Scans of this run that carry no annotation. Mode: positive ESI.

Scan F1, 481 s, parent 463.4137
large: [133.087 239.149 240.151 313.308 177.113 383.313 151.096 241.153 269.281 314.316 225.256 155.177 195.121 112.124 127.118 135.103]
small: [177.172 115.117]

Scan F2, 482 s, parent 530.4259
large: [528.429 497.382 246.143 253.139 527.392 528.300 112.089 528.508 211.059 230.155 370.727 239.127 509.400 137.060 198.085 231.135 512.435 127.074]

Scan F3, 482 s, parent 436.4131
large: [419.374 195.123 420.376 133.085 177.113]
small: [313.309 196.126 421.378 113.134 225.252 314.315]

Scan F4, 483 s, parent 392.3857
large: [151.097 375.346 376.351 133.086]
small: [152.100 313.309 225.260 127.147 169.196 141.165 111.117 125.133 377.354]

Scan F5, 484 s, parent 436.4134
large: [419.372 195.123 420.376 133.086]
small: [177.112 421.380 313.307 196.127 134.086 141.167 178.118 225.253 269.281 375.345 357.333]

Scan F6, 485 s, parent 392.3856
large: [375.347 151.097 133.089 376.350]
small: [313.312 225.257 201.163 131.083 169.194 377.325 269.276 210.147 309.258 140.152 255.207 141.161 353.301 121.102]

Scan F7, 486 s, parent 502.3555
large: [405.357 459.324 460.328 406.359 195.123 465.358 483.366 499.369 422.383 209.119 500.387]
small: [135.120 466.364 191.107 227.125 484.363 407.366 467.366]

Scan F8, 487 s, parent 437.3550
large: [133.099 119.088 198.138 159.117 183.114 213.130 435.324 215.141 419.380 135.090 159.086 241.152 232.174 241.197 107.086 214.135 228.207 231.142]

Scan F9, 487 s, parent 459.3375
large: [141.114 261.183 427.357 409.347 90.938 105.071 439.363 245.156 429.277 110.063 91.052 172.108 239.141 295.199 299.250 316.196 425.364 141.985]

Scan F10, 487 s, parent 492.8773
large: [484.851 482.372 490.389 115.110 214.154 231.194 481.872 484.347 239.155 272.195 491.333 491.374 482.875 243.176 173.154 371.236 482.977 486.001]

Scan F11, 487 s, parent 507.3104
large: [505.350 427.338 428.343 463.351 193.160 489.425]
small: [157.103 334.800 226.223 270.816 144.077 191.104 446.324 488.323 259.961 261.133 464.356 465.362]

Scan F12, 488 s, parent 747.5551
large: [133.086 745.577 365.133 311.298 745.535 743.566 744.544 441.373 233.170 574.377 745.460 231.196 505.347 313.302 173.148 366.132 431.277 144.080]

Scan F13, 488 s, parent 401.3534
large: [291.266 383.331 145.103 384.336 105.071 119.083 229.181 197.136 399.312 201.157 142.081 292.270 133.102 159.115 135.084 184.121 243.176 229.159]

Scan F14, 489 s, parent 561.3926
large: [559.400 249.101 249.170 173.085 419.382 277.130 93.068 227.205 133.086 247.169 278.187 129.071 515.238 536.304 159.118 282.284 365.204 423.324]

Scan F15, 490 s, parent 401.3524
large: [291.264 399.362 381.354 159.116 399.313 383.330 145.101 241.189 157.101 253.191 296.300 385.350 270.134 123.119 149.128 213.167 365.317 382.349]

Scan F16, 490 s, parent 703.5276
large: [365.135 133.085]
small: [695.996 699.503 163.072 700.546 366.137 449.319 199.135 231.118 667.477 700.489 701.474 172.122 265.164 599.446 117.093 215.134]

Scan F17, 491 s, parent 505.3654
large: [313.270 467.351 283.265 503.358 486.330 467.394 109.099 138.105 126.990 155.066 495.404 147.115 151.074 177.135 207.137 311.291 268.227 155.037]

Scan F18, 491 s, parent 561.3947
large: [233.182 523.380 280.273 149.045 157.123 97.067 123.121 331.244 411.367 243.178 335.156 540.114 287.111 559.459 251.126 95.012 120.993 192.180]

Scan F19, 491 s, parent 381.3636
large: [145.101 159.116 105.069 241.198 213.166 133.102 261.255 147.117 146.104 187.151 153.163 255.210 119.086 111.116 131.087 215.179 143.085 227.178]

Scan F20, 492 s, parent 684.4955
large: [681.493 681.995 682.498 133.085 682.992 365.140]
small: [366.143 415.247 177.110 673.485 429.310 569.318 589.509 603.430 411.230 675.956 175.100 142.094]

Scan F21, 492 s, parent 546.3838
large: [449.383 450.390 466.412 467.412 451.395 239.148]
small: [309.276 133.087 177.112 543.419 449.446 115.058 337.102 386.346 119.087 325.121 425.389 199.099]

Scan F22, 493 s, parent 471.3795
large: [468.415 469.354 133.102 195.132 228.154 338.108 404.468 456.368 109.101 132.962 215.104 409.341 143.113 199.166 211.136 213.138 245.129 181.121]

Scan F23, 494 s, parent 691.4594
large: [471.365 654.462 397.222 209.080 125.094 472.374 227.125 512.388 359.245 483.362 415.229 551.313 328.756 380.258 416.242 485.373 653.470 689.469]

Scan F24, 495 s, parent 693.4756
large: [691.439 471.358 125.096 227.128 654.462 655.467 416.239 415.229 485.364 228.134 472.371 397.212 299.181 186.123 299.728 689.461 298.748 287.209]

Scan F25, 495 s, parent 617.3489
large: [615.455 606.938 607.444 133.086 609.422 177.113 341.341 497.378 221.138 609.921 254.141 483.285 276.153 166.090 399.822 608.448 607.942 243.148]

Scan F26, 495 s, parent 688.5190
large: [415.232 397.221 653.462 227.128 483.367 416.234 654.465 171.101 398.225 484.372 97.100 153.091 228.133 417.236 125.098]
small: [189.115 245.142 485.371]

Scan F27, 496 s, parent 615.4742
large: [606.947 133.086 607.444 609.418 607.941 337.102 532.379 177.108 117.094 269.109 613.474 326.140 613.915 497.377 609.929 133.109 217.110 411.383]

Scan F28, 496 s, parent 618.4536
large: [615.955 616.460 615.463 609.413 497.381 141.115 607.450 539.460 615.376 175.092 601.452 613.318 606.955 608.434 273.205 603.464 121.102 253.165]

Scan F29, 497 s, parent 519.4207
large: [510.893 511.392 173.152 511.897 513.370 513.877 516.394 117.090 298.739 270.223 233.175 385.803 269.720 231.194 272.198 115.111 327.757 502.880]

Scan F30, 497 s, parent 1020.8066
large: [289.236 173.154 1004.754 347.274 175.133 774.789 1003.759 617.322 958.579 137.116 219.098 151.113 507.376 949.661 255.245 272.167 366.284 452.372]

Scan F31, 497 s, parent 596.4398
large: [515.391 593.442 593.943 516.396 594.445 584.921]
small: [587.917 517.397 333.191 133.087 177.115 550.395 377.213 587.398 186.118 442.815 131.073 585.938]

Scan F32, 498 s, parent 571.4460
large: [562.915 563.416 133.086 563.918 565.892 177.111 102.070 436.777 221.142 423.359 564.447 565.391 424.364 569.330 333.179 481.272 237.791 564.412]

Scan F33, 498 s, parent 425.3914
large: [205.195 109.102 407.367 135.115 423.362 329.282 219.210 245.226 408.367 203.179 95.085 207.171 217.196 163.147 231.210 285.256 191.179 107.085]

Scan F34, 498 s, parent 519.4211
large: [510.892 511.392 513.369 511.893 513.872 173.152 512.392 517.390 117.091 115.112 243.178 347.277 214.154]
small: [269.718 272.203 298.737 514.369 231.194]

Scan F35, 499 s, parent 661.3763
large: [541.405 542.408 142.938 239.086 243.119 265.105 283.108 287.144 516.394 557.404 284.114 309.132 483.366 581.399 493.342 217.162 497.382 625.469]

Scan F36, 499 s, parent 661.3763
large: [541.406 542.408 625.464 369.227 557.403 239.086 626.476 227.126 658.445 142.939 483.368 387.236 455.377 125.096 543.409 195.059 313.273 537.370]

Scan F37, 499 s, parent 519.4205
large: [510.892 511.393 173.154 513.370 513.874 115.112 301.218 511.888 514.375 231.196 270.223 517.386 298.744 243.178 269.720 356.790 330.741]
small: [452.854]

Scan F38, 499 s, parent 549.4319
large: [540.901 541.399 541.905 543.883 177.112 245.137 512.403 543.382 227.129 511.399 133.086 228.131 282.275 266.166 102.068 547.417 134.094 125.096]

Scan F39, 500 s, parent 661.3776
large: [541.408 387.238 455.374 369.225 625.468 227.127 542.410 245.139 388.236 483.370 484.367 626.466 142.937 239.088 265.105 627.477 581.398 497.386]

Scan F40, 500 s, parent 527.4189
large: [518.890 519.391 521.366 521.866 524.362 524.863 519.889 525.362 395.225 133.085 229.135 392.764 265.164 522.370 493.380 511.399 524.399 510.370]

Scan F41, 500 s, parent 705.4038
large: [365.135 585.432 366.136 586.441 605.441 287.145 587.445 142.939 266.109]
small: [283.110 703.490 702.526 541.415 603.450 221.138 239.089 328.161 584.422]

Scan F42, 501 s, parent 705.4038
large: [365.135 585.433 586.435 366.139 239.085 604.451 283.111 142.938 541.403 605.461 601.430 703.478 327.139 405.287 703.535]
small: [243.122 702.496 317.236]

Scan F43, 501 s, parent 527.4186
large: [518.889 519.390 524.357 519.889 339.288 524.858 521.368 521.868 133.086 392.747 510.385 525.366 229.145 493.393 205.992 525.867 287.175 395.227]

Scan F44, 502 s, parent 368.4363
large: [366.139]
small: [313.293 205.193 115.004 157.123 253.105 302.150 257.244 304.935 163.146 365.145 366.334]

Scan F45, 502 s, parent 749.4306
large: [629.461 630.461 648.478 173.153 243.180 649.475 241.200 298.740 239.082 743.054 661.365 746.547 629.663 231.197 747.654 496.374 95.085 647.468]

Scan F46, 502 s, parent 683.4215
large: [603.446 604.449 366.140 365.136 605.448 338.110]
small: [227.126 680.539 337.111 367.140 679.498 598.488 681.427 651.484 119.089 669.524 160.085 369.220]

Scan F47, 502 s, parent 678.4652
large: [365.136 598.487 599.488 337.102 603.443 366.139 338.112 581.462 339.114]
small: [675.481 600.492 629.444 389.204 425.253 263.142 264.246 277.160 367.142]

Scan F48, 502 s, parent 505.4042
large: [496.876 497.376 499.356 497.882 499.853 133.088 498.376 467.355 177.114 500.347 503.377 211.131]
small: [362.229 279.242 488.371 102.066 131.073 495.989]

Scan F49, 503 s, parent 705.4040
large: [365.136 585.433 586.437 243.124 366.141 142.940]
small: [239.086 703.456 429.244 587.435 702.498 222.077 283.118 245.153 337.103 298.741 606.444 265.104]

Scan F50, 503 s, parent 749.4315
large: [629.460 630.462 269.715 649.483 647.477 175.137 648.473 356.784 173.156 185.132 298.739 747.556 327.760 270.226 233.171 747.586 405.320 283.117]

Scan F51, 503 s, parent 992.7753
large: [341.351 988.698 439.303 989.605 543.372 757.006 867.591 178.091 417.296 779.540 153.028 117.090 151.108 231.209 264.909 267.029 548.352 589.451]

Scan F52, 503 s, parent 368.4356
large: [366.139]
small: [195.127 244.109 212.245 248.248 325.193 109.103 136.119 365.135 191.181 277.216]

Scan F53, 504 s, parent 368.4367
large: [366.136]
small: [235.134 244.103 185.029 130.073 366.337 352.359]

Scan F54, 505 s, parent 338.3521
large: [321.314 303.306 135.119 109.102 128.106 184.169 282.276 304.306 97.102 322.316 212.202 139.149 153.129 221.225 181.157 142.123 233.228 237.219]

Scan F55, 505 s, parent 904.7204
large: [887.666 888.668 313.275 901.597 902.660 890.418 217.069 837.459 97.104 118.097 171.137 173.093 223.154 133.083 401.172 239.164 443.338 447.223]

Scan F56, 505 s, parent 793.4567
large: [673.488 674.492 692.503 675.486 328.143 791.562 693.507 691.499 483.382 629.465 203.103 259.042 277.213 275.016 287.145 398.211 518.353 327.137]

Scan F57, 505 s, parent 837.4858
large: [717.518 718.522 736.534 737.520 735.499 329.163 287.141 834.477 835.564 239.073 151.037 229.201 261.184 417.365 563.404 593.333 826.255 829.430]

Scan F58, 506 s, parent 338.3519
large: [321.314 303.304 135.117 149.130 156.139 111.119 97.101 322.316 125.132 240.233 184.171 212.202 142.125 100.079 304.305 254.251 268.261 193.196]

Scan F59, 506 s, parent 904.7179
large: [888.678 133.085 902.640 513.356 111.048 229.137 313.208 366.140 256.049 311.287 317.218 587.392 99.048 132.081 162.122 220.185 226.119 423.165]

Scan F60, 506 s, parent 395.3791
large: [145.099 105.069 131.086 393.295 133.100 147.118 117.071 187.145 159.115 157.103 255.212 146.105 221.228 195.117 111.121 143.084 161.130 213.163]

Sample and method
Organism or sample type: Homo sapiens
Instrument: maXis
Material: skin swab
Project: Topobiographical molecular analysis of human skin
